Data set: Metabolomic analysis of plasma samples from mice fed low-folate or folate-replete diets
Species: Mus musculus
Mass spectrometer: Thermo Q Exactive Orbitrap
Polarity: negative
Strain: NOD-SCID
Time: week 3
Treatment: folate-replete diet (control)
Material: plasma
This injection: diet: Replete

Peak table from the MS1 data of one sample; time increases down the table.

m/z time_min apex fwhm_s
577.377 1.81 4.2e5 18
463.344 1.81 3.3e5 13
583.258 1.81 3.1e5 11
267.197 1.81 3.1e5 13
254.185 1.81 2.7e5 11
294.171 1.81 2.1e5 5
78.959 1.81 1.6e5 22
672.472 1.81 1.5e5 18
78.958 1.81 1.5e5 24
608.359 1.83 3.7e5 18
209.155 1.83 3.7e5 13
343.261 1.83 3.6e5 10
519.330 1.83 3.3e5 26
566.328 1.83 3.3e5 22
849.610 1.83 3.2e5 61
223.134 1.83 3.1e5 8
188.097 1.83 2.8e5 7
377.201 1.83 2.6e5 6
254.177 1.83 2.3e5 8
580.394 1.83 2.2e5 18
363.255 1.83 1.3e5 5
471.349 1.83 1.2e5 8
484.259 1.85 4.1e5 15
492.311 1.85 3.5e5 28
269.140 1.85 2.7e5 10
598.375 1.85 2.6e5 17
339.255 1.85 2.3e5 17
315.255 1.85 1.7e5 11
469.254 1.85 1.6e5 18
335.224 1.85 1.5e5 15
502.296 1.85 1.3e5 15
794.561 1.85 1.3e5 16
227.166 1.85 1.2e5 15
215.166 1.87 3.5e5 11
407.221 1.87 3.4e5 23
211.171 1.87 3.0e5 18
490.295 1.87 2.8e5 18
612.392 1.87 2.5e5 30
747.521 1.87 1.9e5 11
482.241 1.87 1.9e5 20
